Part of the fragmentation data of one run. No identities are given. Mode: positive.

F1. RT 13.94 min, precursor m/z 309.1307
# over 20%
309.128
# 5 to 20%
83.088, 140.908, 141.981, 219.170, 226.107, 240.983, 252.018, 255.122, 287.974
# up to 5%
289.262, 307.153

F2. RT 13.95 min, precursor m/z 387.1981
# over 20%
385.257, 387.197
# 5 to 20%
90.976, 97.096, 121.098, 135.114, 207.101, 221.223, 274.257, 333.212, 333.823, 341.191, 342.148, 360.172, 385.018, 385.148, 385.215
# up to 5%
162.138, 191.181, 365.252, 369.283, 384.363

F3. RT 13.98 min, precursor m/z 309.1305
# over 20%
309.131
# 5 to 20%
82.945, 83.086, 121.061, 148.930, 153.022, 175.031, 190.898, 209.198, 247.093, 268.297, 288.858, 307.165, 307.193
# up to 5%
90.975, 214.131, 221.076, 263.120

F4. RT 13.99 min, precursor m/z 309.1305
# over 20%
309.130
# 5 to 20%
80.951, 138.916, 139.996, 164.073, 219.135, 223.212, 266.279, 307.167
# up to 5%
307.113, 307.252

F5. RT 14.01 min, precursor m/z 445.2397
# over 20%
445.240
# 5 to 20%
90.975, 140.078, 150.065, 165.084, 205.126, 225.998, 240.056, 320.733, 334.389, 377.270, 399.232, 400.250, 403.088, 417.377, 442.776, 443.258, 443.294, 443.316, 443.424
# up to 5%
192.124, 206.895

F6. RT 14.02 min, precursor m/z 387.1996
# over 20%
341.192, 385.256, 385.300, 387.195
# 5 to 20%
95.085, 149.024, 170.040, 185.002, 211.121, 216.918, 229.988, 277.257, 283.156, 300.142, 315.084, 329.069, 350.069, 355.264, 384.978
# up to 5%
293.061, 339.789

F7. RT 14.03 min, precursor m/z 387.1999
# over 20%
385.254, 387.195
# 5 to 20%
173.094, 193.123, 201.011, 218.919, 269.200, 283.151, 291.190, 305.059, 327.116, 341.195, 369.127, 385.168, 385.384
# up to 5%
145.065, 202.995, 205.925, 244.984, 321.146, 350.909, 381.948

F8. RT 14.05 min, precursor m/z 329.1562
# over 20%
329.161
# 5 to 20%
117.961, 146.068, 148.110, 160.973, 208.130, 234.900, 235.896, 240.882, 261.896, 263.883, 264.888, 280.903, 281.905, 287.892, 288.898, 291.193, 293.100, 327.005, 327.127, 327.319
# up to 5%
283.149

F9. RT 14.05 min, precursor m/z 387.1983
# over 20%
385.251, 387.197
# 5 to 20%
84.080, 275.054, 284.171, 317.199, 341.167, 364.005, 385.205
# up to 5%
152.832, 197.081, 237.222, 262.942, 279.253, 283.145, 309.230, 316.946, 323.967, 326.215, 369.351, 384.128, 385.292

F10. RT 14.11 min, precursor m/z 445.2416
# over 20%
443.331, 445.241
# 5 to 20%
160.165, 187.032, 191.010, 399.237, 409.339, 429.357
# up to 5%
82.945, 90.969, 160.990, 177.163, 184.889, 218.873, 219.102, 282.267, 290.212, 362.990, 377.156, 411.327, 427.025, 443.182

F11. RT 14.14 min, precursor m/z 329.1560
# over 20%
329.155
# 5 to 20%
80.945, 90.978, 115.963, 117.961, 141.131, 181.929, 190.906, 230.886, 262.077, 262.895, 263.236, 281.939, 283.153, 286.989, 289.124, 305.936, 327.178, 327.206, 327.390
# up to 5%
140.974, 311.171

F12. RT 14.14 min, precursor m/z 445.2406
# over 20%
445.242
# 5 to 20%
187.032, 339.203, 341.200, 357.188, 380.362, 399.234, 403.206, 443.202, 443.284, 443.335
# up to 5%
90.961, 154.084, 154.990, 168.134, 178.083, 216.921, 247.090, 263.140, 316.053, 324.100, 343.203

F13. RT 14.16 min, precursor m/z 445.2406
# over 20%
445.238
# 5 to 20%
398.965, 399.229, 443.338
# up to 5%
80.949, 107.965, 163.907, 193.122, 231.811, 278.179, 289.290, 290.295, 307.300, 308.678, 333.202, 397.954, 399.817, 443.272

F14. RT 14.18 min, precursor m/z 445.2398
# over 20%
445.238
# 5 to 20%
95.048, 107.126, 165.084, 175.075, 179.084, 188.106, 218.911, 247.045, 385.154, 390.786, 399.238, 407.759, 443.276, 443.337
# up to 5%
380.781, 389.213, 412.715, 414.920, 429.205

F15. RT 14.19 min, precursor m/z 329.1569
# over 20%
329.154
# 5 to 20%
80.948, 135.008, 149.054, 158.962, 163.000, 181.126, 212.999, 218.888, 230.887, 249.115, 261.116, 262.863, 267.164, 281.901, 283.150, 286.308, 286.877, 287.309, 312.262, 327.135
# up to 5%
223.129

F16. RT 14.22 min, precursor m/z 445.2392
# over 20%
445.242
# 5 to 20%
145.938, 178.078, 245.126, 341.199, 385.223, 398.200, 400.247, 443.289, 443.327
# up to 5%
107.969, 179.142, 187.040, 216.914, 242.849, 247.134, 316.126, 322.995, 359.145, 359.257, 427.078, 443.414

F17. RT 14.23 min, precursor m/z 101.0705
# over 20%
101.070
# 5 to 20%
98.007

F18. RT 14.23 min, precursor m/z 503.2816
# over 20%
501.317, 503.282
# 5 to 20%
82.946, 165.169, 267.116, 457.287, 499.979, 500.483, 500.510, 501.359
# up to 5%
256.256, 284.280, 373.081, 373.359, 399.235, 416.803, 482.969, 487.488, 500.287, 500.370, 500.445, 501.129

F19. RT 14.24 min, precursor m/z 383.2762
# over 20%
383.276
# 5 to 20%
80.950, 85.100, 98.918, 110.031, 159.115, 163.155, 227.060, 237.088, 252.119, 265.101, 289.334, 299.144, 313.096, 334.850, 338.344, 339.344, 341.177, 364.271, 381.258, 381.318
# up to 5%
258.934

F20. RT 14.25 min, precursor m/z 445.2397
# over 20%
445.239
# 5 to 20%
352.682, 399.241, 427.348, 442.396, 443.294
# up to 5%
148.938, 149.046, 192.077, 250.060, 293.253, 299.160, 307.295, 307.325, 339.031, 344.974, 353.188, 377.252, 399.200, 401.718, 425.992, 443.249

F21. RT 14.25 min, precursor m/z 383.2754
# over 20%
383.278
# 5 to 20%
149.970, 186.985, 191.907, 193.191, 216.925, 217.047, 242.059, 255.894, 283.114, 298.149, 299.152, 315.148, 341.194, 347.292, 354.169, 361.759, 381.111, 381.226, 381.267

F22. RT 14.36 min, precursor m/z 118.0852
# over 20%
118.086
# 5 to 20%
116.972, 117.962, 117.979, 118.068

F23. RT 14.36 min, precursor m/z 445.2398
# over 20%
445.240
# 5 to 20%
321.130, 352.668, 353.167, 353.672, 381.934, 390.154, 390.210, 399.228, 400.242, 401.239, 403.225, 443.256, 443.291, 443.331
# up to 5%
140.901, 189.161, 216.158, 316.103, 400.211, 412.016, 422.979

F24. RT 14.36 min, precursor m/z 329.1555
# over 20%
329.155
# 5 to 20%
151.116, 158.961, 185.981, 221.863, 245.874, 263.887, 273.167, 283.148, 286.899, 327.186, 327.203
# up to 5%
281.899, 302.913, 313.219

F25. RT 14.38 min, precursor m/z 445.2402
# over 20%
445.242
# 5 to 20%
147.112, 341.195, 352.669, 353.681, 390.206, 390.713, 399.232, 443.304, 443.392
# up to 5%
115.033, 139.974, 148.934, 178.083, 222.894, 259.041, 264.140, 305.223, 378.173, 400.201, 403.202, 404.959

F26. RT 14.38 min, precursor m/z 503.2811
# over 20%
503.283
# 5 to 20%
179.141, 399.243, 433.999, 444.232, 457.272, 462.215, 485.428, 501.325
# up to 5%
239.242, 265.216, 273.182, 336.975, 412.960, 434.923, 437.947, 441.162, 458.291, 481.008, 483.370, 500.372, 500.489

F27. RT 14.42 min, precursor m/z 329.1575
# over 20%
329.157
# 5 to 20%
90.977, 98.108, 149.062, 150.998, 158.963, 184.134, 190.966, 209.888, 218.134, 225.873, 232.861, 240.265, 253.911, 257.143, 263.894, 283.151, 292.988, 327.106, 327.209
# up to 5%
281.899, 313.269

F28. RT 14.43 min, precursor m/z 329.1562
# over 20%
329.157
# 5 to 20%
91.054, 116.981, 135.003, 158.963, 194.864, 213.110, 262.894, 275.264, 284.151, 285.144, 286.955, 296.696, 304.992, 327.205, 327.263, 327.385
# up to 5%
150.130, 160.959, 162.995, 227.179, 239.867

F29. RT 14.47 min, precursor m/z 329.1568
# over 20%
329.155
# 5 to 20%
158.966, 159.116, 179.101, 235.897, 236.887, 240.248, 245.878, 263.861, 263.887, 264.904, 271.113, 280.904, 281.897, 284.149, 286.318, 290.967, 301.091, 305.965, 307.979, 327.196, 327.249

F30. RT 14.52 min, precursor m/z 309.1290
# over 20%
309.131
# 5 to 20%
82.944, 135.105, 171.134, 219.172, 247.092, 293.121, 307.131, 307.186

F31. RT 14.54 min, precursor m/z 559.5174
# over 20%
559.517
# 5 to 20%
226.947
# up to 5%
99.081, 101.068, 138.065, 158.911, 243.169, 278.900, 285.249, 294.291, 322.730, 352.796, 352.918, 371.162, 411.281, 431.143, 435.811, 438.727, 515.324, 518.954, 556.173, 556.491

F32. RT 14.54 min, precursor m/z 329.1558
# over 20%
329.156
# 5 to 20%
90.982, 129.986, 158.958, 160.032, 187.141, 243.897, 261.131, 269.237, 281.892, 283.161, 293.218, 327.221
# up to 5%
212.879, 218.927

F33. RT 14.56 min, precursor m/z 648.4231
# over 20%
648.423
# 5 to 20%
396.218
# up to 5%
95.085, 168.886, 184.890, 200.123, 216.924, 233.180, 252.884, 344.800, 349.166, 396.155, 397.214, 410.227, 455.787, 522.972, 617.588, 630.503, 632.434, 646.061, 646.396, 646.585

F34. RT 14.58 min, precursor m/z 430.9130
# over 20%
90.976, 158.964, 226.950, 428.302, 429.277
# 5 to 20%
80.947, 81.070, 197.119, 228.949, 240.887, 312.262, 323.975, 332.995, 362.921, 428.231, 428.349, 429.371
# up to 5%
294.953, 377.066, 389.335, 411.193, 427.512

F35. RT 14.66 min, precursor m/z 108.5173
# over 20%
74.999, 87.002, 97.010, 97.958, 98.012, 99.006, 99.948, 100.009, 101.012, 105.054, 106.012

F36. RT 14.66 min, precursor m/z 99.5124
# over 20%
88.004, 97.009, 98.009
# 5 to 20%
78.999
# up to 5%
89.004

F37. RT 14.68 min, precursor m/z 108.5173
# over 20%
87.006, 97.010, 98.013
# 5 to 20%
74.938, 79.000, 84.003, 88.005, 92.101, 93.057, 96.007, 97.985, 98.940, 100.010, 101.018, 106.011
# up to 5%
93.009

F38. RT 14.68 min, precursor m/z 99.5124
# over 20%
88.004, 97.009
# 5 to 20%
74.939, 89.003, 98.009
# up to 5%
79.998, 83.997, 91.011, 93.011

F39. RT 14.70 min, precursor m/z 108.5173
# over 20%
87.004, 96.011, 98.013, 106.015, 107.017
# 5 to 20%
77.998, 79.016, 88.006, 88.024, 92.946, 94.999, 97.009, 100.107, 104.034, 105.014

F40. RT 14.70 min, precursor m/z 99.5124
# over 20%
88.004, 97.009, 98.008
# 5 to 20%
79.000, 89.002, 96.009
# up to 5%
74.938, 80.001, 87.008

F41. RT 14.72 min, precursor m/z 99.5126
# over 20%
87.004, 88.005, 96.010, 97.010
# 5 to 20%
74.939, 88.023, 89.002, 92.946, 95.033
# up to 5%
88.036, 92.005

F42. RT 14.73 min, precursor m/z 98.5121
# over 20%
87.005, 96.010, 97.009
# 5 to 20%
87.996, 88.025, 89.002
# up to 5%
77.999, 79.017, 95.985

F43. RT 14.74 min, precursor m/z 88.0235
# over 20%
86.007

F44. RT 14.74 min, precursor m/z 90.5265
# over 20%
87.004, 88.022
# 5 to 20%
79.000, 79.020
# up to 5%
85.001, 87.987

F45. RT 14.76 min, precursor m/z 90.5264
# over 20%
87.005, 88.024
# 5 to 20%
77.998, 82.015, 88.002

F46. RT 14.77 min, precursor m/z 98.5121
# over 20%
87.003, 96.009, 97.010
# 5 to 20%
77.995, 89.002, 90.946
# up to 5%
86.976, 96.106

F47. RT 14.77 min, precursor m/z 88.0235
# over 20%
84.004

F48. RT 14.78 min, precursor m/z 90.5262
# over 20%
87.004, 88.025
# 5 to 20%
77.999, 79.020
# up to 5%
82.999, 88.000

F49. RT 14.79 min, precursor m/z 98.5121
# over 20%
87.005, 96.010
# 5 to 20%
83.999, 88.007, 97.010
# up to 5%
77.002, 88.023

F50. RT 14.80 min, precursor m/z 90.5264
# over 20%
87.004
# 5 to 20%
77.999, 79.016, 88.024
# up to 5%
78.972, 87.110

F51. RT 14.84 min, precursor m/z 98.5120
# over 20%
87.004, 96.009
# 5 to 20%
78.000, 90.946, 95.011, 97.010
# up to 5%
86.006, 88.003

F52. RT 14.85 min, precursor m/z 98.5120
# over 20%
87.004, 96.009
# 5 to 20%
77.999, 90.947, 97.012
# up to 5%
88.003, 95.012

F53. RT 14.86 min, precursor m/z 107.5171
# over 20%
77.003, 86.007, 87.004, 95.012, 96.010
# 5 to 20%
83.990, 90.947, 93.020, 104.014, 105.016

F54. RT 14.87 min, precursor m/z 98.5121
# over 20%
87.004, 96.009
# 5 to 20%
86.007, 90.948
# up to 5%
88.004

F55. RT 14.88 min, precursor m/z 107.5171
# over 20%
86.006, 95.010
# 5 to 20%
77.000, 87.010, 93.019, 95.065, 96.011, 97.007, 98.015, 104.017
# up to 5%
97.952

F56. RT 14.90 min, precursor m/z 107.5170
# over 20%
86.007, 87.005, 89.013, 95.011, 96.007
# 5 to 20%
82.000, 92.032, 97.879, 97.952, 98.013, 98.960, 99.013, 104.017, 105.017

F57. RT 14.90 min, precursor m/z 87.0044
# over 20%
76.999, 84.016, 87.005

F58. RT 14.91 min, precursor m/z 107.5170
# over 20%
86.006, 95.012, 96.009, 98.015
# 5 to 20%
77.004, 78.000, 85.006, 85.943, 87.005, 98.946, 104.016, 105.014, 106.014

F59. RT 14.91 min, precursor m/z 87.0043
# over 20%
78.000, 87.003

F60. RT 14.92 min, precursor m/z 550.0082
# over 20%
115.959, 133.969, 526.993, 527.496
# 5 to 20%
525.995, 536.992, 538.504
# up to 5%
113.964, 184.950, 247.929, 453.947, 526.498, 527.983, 538.991

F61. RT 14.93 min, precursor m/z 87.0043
# over 20%
87.006
# 5 to 20%
85.497

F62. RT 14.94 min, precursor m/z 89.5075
# over 20%
87.004
# up to 5%
86.007

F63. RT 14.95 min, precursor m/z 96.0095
# over 20%
87.005, 96.010
# 5 to 20%
86.006
# up to 5%
90.949

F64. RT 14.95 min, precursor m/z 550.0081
# over 20%
526.995, 538.500
# 5 to 20%
88.950, 117.960, 133.967, 184.948, 265.842, 332.844, 350.974, 452.936, 475.863, 492.225, 504.730, 526.493, 527.492, 527.988, 529.530, 537.505, 538.990, 539.496, 541.018, 550.007

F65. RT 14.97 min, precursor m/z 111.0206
# over 20%
87.005, 96.010
# 5 to 20%
90.949, 99.948
# up to 5%
77.999, 97.010, 99.015, 105.015

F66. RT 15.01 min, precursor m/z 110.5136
# over 20%
87.005, 96.010
# 5 to 20%
86.007, 90.948, 95.012, 97.010, 99.013, 99.947
# up to 5%
77.999, 88.007, 100.944, 105.016, 106.016

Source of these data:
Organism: Mus musculus
MS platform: maXis
Material: feces
Dataset: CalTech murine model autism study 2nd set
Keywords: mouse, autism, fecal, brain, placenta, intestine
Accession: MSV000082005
